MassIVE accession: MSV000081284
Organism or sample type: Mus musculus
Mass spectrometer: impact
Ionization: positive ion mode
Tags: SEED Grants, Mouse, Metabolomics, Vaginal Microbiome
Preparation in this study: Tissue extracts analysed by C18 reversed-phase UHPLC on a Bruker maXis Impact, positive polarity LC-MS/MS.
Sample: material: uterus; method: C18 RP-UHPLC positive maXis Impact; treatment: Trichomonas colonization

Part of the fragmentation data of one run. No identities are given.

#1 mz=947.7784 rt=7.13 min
	(614.1795,91)
	(615.1852,37)
	(616.1786,1000)
	(617.1846,410)
	(618.1761,78)
	(619.1816,40)
	(631.1837,37)
	(633.1802,348)
	(634.1815,208)
	(635.1801,55)

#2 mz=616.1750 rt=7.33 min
	(477.9954,67)
	(539.9915,47)
	(557.1646,238)
	(558.0183,62)
	(558.1677,148)
	(613.4050,63)
	(614.1777,53)
	(616.1769,1000)

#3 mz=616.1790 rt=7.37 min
	(477.9903,46)
	(557.1586,308)
	(558.0158,40)
	(558.1705,96)
	(613.9045,43)
	(614.1877,68)
	(616.1785,1000)

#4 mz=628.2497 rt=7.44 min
	(311.2957,1000)
	(312.2973,231)
	(359.2454,116)
	(424.3074,84)
	(504.2690,486)
	(505.2684,108)
	(522.2777,220)
	(532.3304,278)
	(548.2958,63)
	(616.1815,60)
	(625.0446,85)
	(628.2444,157)

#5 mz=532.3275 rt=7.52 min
	(102.0908,83)
	(146.9718,51)
	(311.2959,1000)
	(312.3001,310)
	(331.2168,40)
	(359.8678,36)
	(368.8784,34)
	(408.3494,65)
	(532.3259,308)

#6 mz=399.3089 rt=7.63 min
	(175.0195,27)
	(283.2000,29)
	(311.1911,34)
	(311.2864,26)
	(329.2022,71)
	(339.2213,82)
	(340.2183,23)
	(357.2291,27)
	(399.3088,1000)

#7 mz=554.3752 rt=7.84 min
	(426.3277,109)
	(554.3748,1000)

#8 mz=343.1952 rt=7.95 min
	(104.9920,29)
	(159.0309,33)
	(177.0436,28)
	(183.0350,28)
	(189.0415,51)
	(202.0567,57)
	(229.0773,45)
	(268.0954,46)
	(343.1953,1000)

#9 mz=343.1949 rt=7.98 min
	(141.0229,74)
	(155.0384,53)
	(163.0736,47)
	(189.0430,62)
	(201.0407,47)
	(203.0594,48)
	(211.0667,55)
	(229.0759,60)
	(343.1942,1000)

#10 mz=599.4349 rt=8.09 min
	(319.1970,163)
	(320.1973,39)
	(337.2068,1000)
	(338.2073,213)
	(355.2148,107)
	(356.2219,37)

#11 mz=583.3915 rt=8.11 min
	(240.9203,30)
	(519.2642,32)
	(558.0167,49)
	(583.3940,1000)

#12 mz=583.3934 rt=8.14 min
	(402.8452,22)
	(424.8294,21)
	(519.2635,39)
	(583.3943,1000)

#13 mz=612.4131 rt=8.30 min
	(557.1630,36)
	(612.4152,1000)

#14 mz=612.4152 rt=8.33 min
	(557.1637,39)
	(612.4164,1000)

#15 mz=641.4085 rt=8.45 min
	(339.3269,42)
	(560.3619,33)
	(639.3898,105)
	(641.4083,1000)

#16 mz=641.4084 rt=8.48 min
	(311.2981,26)
	(339.2202,46)
	(357.2326,29)
	(638.3762,26)
	(639.3928,220)
	(641.4088,1000)

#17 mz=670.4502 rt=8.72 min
	(283.2654,331)
	(284.2676,77)
	(311.2963,271)
	(668.6158,102)
	(670.4573,1000)

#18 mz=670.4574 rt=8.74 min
	(283.2639,263)
	(284.2695,54)
	(311.2941,187)
	(312.2967,45)
	(520.7772,28)
	(668.6215,163)
	(670.4581,1000)

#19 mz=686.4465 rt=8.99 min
	(311.3001,115)
	(389.2490,67)
	(679.4580,54)
	(683.4130,100)
	(684.1135,76)
	(686.4510,1000)

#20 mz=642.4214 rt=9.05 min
	(322.8625,58)
	(390.8571,51)
	(430.8447,91)
	(458.8358,109)
	(460.8105,60)
	(639.4008,104)
	(642.4247,1000)

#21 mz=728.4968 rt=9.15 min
	(184.0715,141)
	(339.2873,127)
	(340.2901,65)
	(392.2960,38)
	(500.7958,43)
	(550.7713,33)
	(618.7647,52)
	(728.4940,1000)

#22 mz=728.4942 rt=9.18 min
	(184.0756,58)
	(252.8724,24)
	(339.2871,58)
	(340.2930,44)
	(392.2925,22)
	(505.3354,20)
	(618.7587,24)
	(728.4931,1000)

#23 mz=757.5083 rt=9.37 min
	(146.9805,67)
	(184.0707,664)
	(185.0737,40)
	(551.4956,25)
	(573.4778,28)
	(697.4707,42)
	(757.5115,1000)

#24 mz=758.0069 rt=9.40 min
	(124.9990,32)
	(146.9799,54)
	(184.0709,617)
	(185.0778,28)
	(758.0117,1000)

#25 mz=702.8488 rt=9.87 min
	(90.9743,42)
	(158.9611,261)
	(226.9476,1000)
	(227.9512,50)
	(294.9331,73)
	(362.9198,118)
	(430.9079,39)
	(678.1027,96)
	(678.4506,85)
	(678.7741,54)

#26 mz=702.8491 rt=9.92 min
	(90.9753,51)
	(158.9602,224)
	(226.9479,1000)
	(227.9493,37)
	(362.9167,125)
	(678.0983,35)
	(678.4354,49)
	(678.7751,51)

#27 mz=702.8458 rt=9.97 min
	(90.9761,44)
	(158.9611,236)
	(226.9464,1000)
	(227.9482,35)
	(294.9318,102)
	(362.9196,218)
	(430.9065,36)
	(678.1021,67)
	(678.4487,46)

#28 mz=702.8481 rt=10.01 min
	(90.9751,50)
	(158.9623,242)
	(226.9473,1000)
	(294.9331,71)
	(362.9166,147)
	(430.9059,51)

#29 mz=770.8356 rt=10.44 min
	(158.9605,219)
	(226.9477,1000)
	(227.9484,67)
	(265.9577,25)
	(294.9327,98)
	(362.9184,220)
	(430.9040,122)
	(498.8896,37)
	(767.8182,24)

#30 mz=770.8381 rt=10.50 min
	(90.9751,82)
	(158.9617,179)
	(226.9478,1000)
	(227.9491,50)
	(265.9604,46)
	(294.9349,48)
	(362.9185,165)
	(363.9239,39)
	(430.9068,121)
	(431.9004,24)

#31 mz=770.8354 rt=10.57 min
	(90.9740,46)
	(158.9621,140)
	(159.9651,33)
	(226.9484,1000)
	(227.9550,56)
	(265.9613,31)
	(294.9344,52)
	(362.9212,170)
	(430.9052,112)
	(498.8878,24)
	(524.8041,23)

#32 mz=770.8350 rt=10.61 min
	(90.9763,54)
	(158.9630,172)
	(226.9473,1000)
	(227.9531,35)
	(265.9574,57)
	(294.9327,75)
	(362.9200,166)
	(363.9259,25)
	(430.9042,117)
	(452.7852,21)
	(498.8921,26)

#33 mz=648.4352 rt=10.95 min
	(90.9754,119)
	(129.9875,81)
	(158.9635,192)
	(226.9477,355)
	(242.9214,65)
	(243.9356,90)
	(265.9595,57)
	(330.8803,56)
	(648.4366,1000)

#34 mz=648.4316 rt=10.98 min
	(90.9752,38)
	(107.9641,35)
	(129.9860,44)
	(158.9627,192)
	(197.9756,40)
	(226.9491,369)
	(242.9211,61)
	(243.9390,70)
	(348.8906,53)
	(466.8571,40)
	(648.4335,1000)

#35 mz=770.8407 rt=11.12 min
	(90.9745,25)
	(158.9625,182)
	(226.9483,1000)
	(227.9509,38)
	(265.9588,65)
	(294.9365,44)
	(362.9229,273)
	(430.9076,133)

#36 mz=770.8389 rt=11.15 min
	(90.9760,44)
	(158.9631,123)
	(226.9485,1000)
	(227.9510,35)
	(265.9581,25)
	(294.9345,53)
	(362.9208,199)
	(363.9229,28)
	(430.9077,126)
	(498.8952,22)

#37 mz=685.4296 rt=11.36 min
	(90.9747,21)
	(158.9639,61)
	(216.9229,18)
	(226.9489,118)
	(311.3022,18)
	(667.4415,32)
	(667.7942,27)
	(682.1223,24)
	(682.6275,19)
	(682.7917,18)
	(685.4283,1000)

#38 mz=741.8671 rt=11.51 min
	(90.9771,102)
	(129.9867,259)
	(158.9633,219)
	(197.9735,218)
	(200.9499,67)
	(216.9223,58)
	(226.9491,1000)
	(265.9592,932)
	(266.9651,82)
	(336.9189,63)
	(362.9253,91)
	(401.9305,221)
	(430.9177,68)
	(469.9191,55)

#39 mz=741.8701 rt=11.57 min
	(90.9756,51)
	(129.9866,143)
	(158.9626,232)
	(197.9739,85)
	(226.9499,1000)
	(227.9535,57)
	(265.9618,990)
	(266.9601,57)
	(294.9358,60)
	(333.9476,43)
	(362.9206,136)
	(401.9362,92)
	(430.9067,111)
	(469.9174,70)

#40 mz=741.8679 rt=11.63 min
	(90.9760,96)
	(129.9872,229)
	(158.9631,269)
	(197.9740,121)
	(200.9506,54)
	(226.9497,935)
	(227.9556,52)
	(265.9607,1000)
	(266.9628,83)
	(294.9378,61)
	(333.9481,103)
	(362.9246,149)
	(401.9357,144)
	(469.9189,44)

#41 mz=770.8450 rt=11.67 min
	(90.9759,46)
	(129.9878,20)
	(158.9638,179)
	(226.9502,1000)
	(227.9533,42)
	(265.9610,33)
	(294.9355,51)
	(362.9220,257)
	(430.9091,140)

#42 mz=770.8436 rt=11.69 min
	(90.9775,33)
	(158.9629,181)
	(226.9503,1000)
	(227.9549,46)
	(265.9644,38)
	(294.9366,73)
	(362.9230,249)
	(363.9225,23)
	(430.9106,120)
	(498.8925,31)

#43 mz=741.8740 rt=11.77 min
	(90.9769,147)
	(129.9868,164)
	(158.9658,169)
	(197.9764,125)
	(226.9504,1000)
	(265.9602,830)
	(266.9662,73)
	(268.9670,41)
	(294.9317,46)
	(362.9245,132)
	(401.9359,186)
	(430.9087,53)
	(469.9243,36)

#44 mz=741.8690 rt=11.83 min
	(90.9742,56)
	(129.9884,188)
	(158.9633,224)
	(197.9761,72)
	(226.9506,831)
	(227.9510,48)
	(265.9224,50)
	(265.9623,1000)
	(266.9633,97)
	(294.9385,62)
	(333.9483,67)
	(362.9205,77)
	(401.9349,174)
	(469.9228,84)

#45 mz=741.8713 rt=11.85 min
	(90.9762,61)
	(129.9870,135)
	(158.9632,220)
	(197.9746,125)
	(198.9581,38)
	(226.9510,830)
	(265.9613,1000)
	(266.9626,36)
	(294.9369,53)
	(362.9251,96)
	(401.9351,158)
	(430.9124,32)
	(469.9281,93)

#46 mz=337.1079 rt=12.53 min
	(258.9037,67)
	(276.9095,372)
	(286.9356,70)
	(290.9049,67)
	(294.9216,1000)
	(295.9216,116)
	(296.9187,157)
	(299.9045,65)
	(308.9110,59)
	(312.9313,782)
	(313.9321,154)
	(314.9304,187)
	(317.9349,55)
	(337.1076,137)
